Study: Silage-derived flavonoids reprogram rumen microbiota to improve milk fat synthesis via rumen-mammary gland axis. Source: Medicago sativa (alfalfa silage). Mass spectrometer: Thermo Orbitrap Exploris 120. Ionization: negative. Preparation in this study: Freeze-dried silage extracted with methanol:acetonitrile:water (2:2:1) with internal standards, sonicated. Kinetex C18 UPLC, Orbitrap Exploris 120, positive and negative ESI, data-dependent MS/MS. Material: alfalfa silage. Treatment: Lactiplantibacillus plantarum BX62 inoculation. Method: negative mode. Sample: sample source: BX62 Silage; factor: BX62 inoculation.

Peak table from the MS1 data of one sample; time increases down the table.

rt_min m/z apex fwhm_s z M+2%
2.62 349.1277 1.5e6 4 - -
2.62 472.2280 1.3e6 3 - -
2.62 263.1489 1.0e6 7 - -
2.63 159.0656 6.9e6 4 1 -
2.63 455.1541 3.8e6 3 1 -
2.63 349.1418 3.5e6 7 - -
2.63 359.0523 3.3e6 3 1 32
2.63 517.2848 3.2e6 3 1 -
2.63 566.1468 2.6e6 4 2 -
2.63 413.1074 2.6e6 6 1 -
2.63 386.0711 2.5e6 3 - -
2.63 574.1546 2.2e6 3 1 -
2.63 228.0867 2.1e6 8 - -
2.63 152.0108 1.5e6 4 - -
2.63 577.1179 1.2e6 3 - -
2.63 249.0871 1.0e6 7 - -
2.64 323.0760 3.9e6 3 1 -
2.64 560.1392 1.8e6 3 - -
2.64 285.1316 1.2e6 7 - -
2.64 323.0509 1.2e6 4 - -
2.64 239.1278 1.0e6 6 - -
2.65 225.0759 3.5e6 3 1 -
2.65 561.1441 2.2e6 4 - -
2.65 371.2059 1.6e6 3 - -
2.65 209.0810 1.6e6 7 - -
2.65 428.0972 1.3e6 4 - -
2.66 317.1340 3.3e6 6 - -
2.66 163.0393 2.9e6 7 - -
2.66 203.0917 1.8e6 4 - -
2.66 308.0763 1.5e6 4 - -
2.66 508.2166 1.2e6 4 1 -
2.66 325.0916 6.6e6 5 1 9
2.66 193.0497 2.8e6 9 - -
2.66 179.0553 2.7e6 5 - -
2.66 211.0966 1.8e6 5 - -
2.66 201.1124 1.8e6 4 - -
2.66 131.0773 1.4e6 8 - -
2.67 435.1279 6.4e6 3 1 -
2.67 485.1641 3.7e6 3 1 -
2.67 687.2859 2.5e6 2 1 -
2.67 561.3110 2.3e6 3 1 -
2.67 182.0212 2.3e6 4 - -
2.67 260.1128 2.2e6 7 - -
2.67 375.1297 1.9e6 3 - -
2.67 565.1542 1.7e6 3 - -
2.67 303.1436 1.6e6 5 - -
2.67 507.2067 1.4e6 3 - -
2.67 612.1925 1.4e6 3 - -
2.67 626.2084 1.4e6 3 - -
2.67 435.1496 1.3e6 3 - -
2.67 411.1060 1.3e6 3 - -
2.67 576.1700 1.2e6 4 - -
2.67 335.2061 1.1e6 10 - -
2.67 573.1808 1.1e6 3 - -
2.67 407.0636 1.0e6 4 - -
2.68 365.0530 7.1e6 3 1 -
2.68 416.0817 4.4e6 3 1 -
2.68 244.0274 3.2e6 9 - -
2.68 406.1636 2.8e6 5 - -
2.68 313.1280 2.7e6 3 - -
2.68 303.1549 2.6e6 4 - -
2.68 503.1383 2.3e6 5 1 -
2.68 722.3577 2.3e6 3 1 -
2.68 717.2946 2.0e6 3 1 -
2.68 637.1776 1.8e6 4 1 -
2.68 590.1495 1.5e6 3 1 -
2.68 283.1174 1.3e6 9 - -
2.68 211.0602 1.2e6 9 - -
2.68 205.0345 1.1e6 6 - -
2.68 389.0628 6.2e6 3 1 32
2.68 145.0863 2.1e6 3 - -
2.68 847.3202 1.8e6 3 1 -
2.68 657.2734 1.2e6 3 - -
2.69 582.2383 7.3e6 3 1 9
2.69 750.3527 7.1e6 3 1 10
2.69 609.2740 6.8e6 3 1 -
2.69 807.3164 4.3e6 3 1 9
2.69 604.1651 3.2e6 3 1 -
2.69 584.1960 1.5e6 3 - -
2.69 775.3733 1.3e6 3 1 -
2.69 871.3779 1.1e6 3 1 -
2.69 801.3153 9.9e5 3 - -
2.69 165.0742 2.4e6 12 - -
2.69 397.1862 2.4e6 4 1 -
2.69 578.1495 2.2e6 5 - -
2.69 515.1909 1.9e6 5 1 -
2.69 773.2851 1.8e6 4 1 -
2.69 391.1370 1.4e6 5 - -
2.69 617.2097 1.3e6 3 - -
2.69 447.2226 1.2e6 2 - -
2.70 331.1496 6.6e6 5 1 -
2.70 711.3057 4.7e6 3 1 11
2.70 259.1287 3.8e6 4 1 -
2.70 506.2011 2.3e6 4 - -
2.70 605.3368 1.6e6 3 1 -
2.70 602.2072 1.4e6 5 - -
2.70 379.0684 1.3e6 4 - -
2.70 687.2581 1.2e6 2 - -
2.71 538.1447 5.2e6 4 1 -
2.71 465.1594 2.3e6 6 1 -
2.71 518.1769 1.8e6 3 - -
2.71 383.0995 1.7e6 9 - -
2.71 692.3477 1.7e6 4 1 -
2.71 902.3628 1.5e6 3 1 -
2.71 453.1865 1.0e6 6 - -
2.71 219.0652 2.7e6 3 - -
2.71 517.2632 1.9e6 3 1 -
2.71 189.0549 1.7e6 3 - -
2.72 467.1657 5.0e6 8 1 -
2.72 375.1429 4.1e6 3 1 -
2.72 673.2590 2.3e6 2 1 -
2.72 588.3006 1.4e6 2 - -
2.72 430.1128 1.2e6 3 - -
2.72 411.1195 1.2e6 3 - -
2.72 579.1310 1.2e6 3 - -
2.73 616.2952 6.0e6 3 1 7
2.73 622.2481 5.8e6 3 1 -
2.73 448.1808 5.5e6 3 1 -
2.73 245.0114 5.5e6 9 1 -
2.73 475.2166 4.4e6 3 1 -
2.73 522.1231 4.0e6 4 1 -
2.73 349.9958 2.4e6 6 1 -
2.73 387.0918 2.3e6 5 1 -
2.73 558.2900 2.3e6 3 1 -
2.73 273.1444 1.8e6 4 - -
2.73 330.0273 1.8e6 8 1 -
2.73 207.0791 1.5e6 4 - -
2.73 269.0292 1.3e6 6 - -
2.73 503.1200 1.0e6 2 - -
2.73 369.0810 5.6e6 11 1 -
2.73 421.0792 4.0e6 3 1 -
2.73 262.1285 1.6e6 5 - -
2.74 279.1356 5.0e6 3 1 -
2.74 333.1905 1.8e6 4 - -
2.74 612.2174 1.8e6 3 1 -
2.74 363.1065 1.6e6 4 - -
2.74 277.1546 1.4e6 4 - -
2.74 361.1389 3.1e6 3 1 -
2.74 671.2577 2.7e6 4 1 -
2.74 269.1018 2.0e6 6 - -
2.74 323.1238 1.1e6 5 - -
2.74 347.1229 9.9e5 5 - -
2.75 461.2126 5.9e6 5 1 -
2.75 222.0762 4.4e6 4 1 -
2.75 526.1808 3.0e6 4 1 -
2.75 249.0758 2.1e6 3 - -
2.75 614.2058 1.6e6 3 1 -
2.75 252.0847 1.3e6 7 - -
2.75 238.0708 1.2e6 6 - -
2.75 329.0680 1.1e6 3 - -
2.75 387.0472 1.0e6 2 - -
2.76 213.0759 5.2e6 4 1 -
2.76 551.2481 3.1e6 2 1 -
2.76 199.0967 3.0e6 7 - -
2.76 495.1852 2.1e6 3 1 -
2.76 168.1022 2.0e6 7 - -
2.76 435.1639 2.0e6 3 1 -
2.76 506.2133 2.0e6 3 - -
2.76 584.1601 1.6e6 3 1 -
2.76 547.1650 1.5e6 14 1 -
2.76 337.0551 1.4e6 3 - -
2.76 375.1188 1.3e6 4 - -
2.76 293.0976 9.8e5 7 - -
2.76 597.2167 3.0e6 3 1 -
2.76 261.1332 2.9e6 5 - -
2.76 365.1444 2.4e6 4 - -
2.76 237.0751 1.1e6 3 - -
2.76 405.1295 1.1e6 6 - -
2.77 478.1528 1.8e6 4 1 -
2.77 396.1643 1.8e6 3 - -
2.77 273.0142 1.5e6 8 - -
2.77 601.2269 1.5e6 2 - -
2.77 528.1971 1.3e6 4 - -
2.77 442.1610 1.3e6 4 - -
2.77 527.2047 1.0e6 4 - -
2.78 279.0523 2.1e6 11 - -
2.78 407.1446 1.9e6 6 - -
2.78 703.2586 1.6e6 3 - -
2.78 552.1979 1.2e6 2 - -
2.78 265.0706 4.6e6 5 1 -
2.78 262.0708 3.1e6 5 1 -
2.78 173.0811 3.1e6 15 1 -
2.78 685.3050 2.0e6 3 1 -
2.78 468.1487 1.3e6 4 - -
2.78 441.1647 1.3e6 3 - -
2.78 717.2375 1.3e6 3 1 -
2.78 602.2061 1.1e6 3 - -
2.79 405.1901 4.3e6 3 1 -
2.79 665.2439 1.9e6 6 1 -
2.79 490.1693 1.1e6 3 - -
2.79 492.1318 1.1e6 4 - -
2.79 269.0653 1.0e6 5 - -
2.79 305.0290 4.9e6 4 1 -
2.79 119.0496 4.2e6 5 - -
2.79 247.1540 3.7e6 4 1 -
2.79 353.0988 3.7e6 3 1 -
2.79 195.1017 3.2e6 4 1 -
2.79 338.1707 2.6e6 3 - -
2.79 396.0288 2.5e6 4 1 -
2.79 551.1752 2.4e6 5 - -
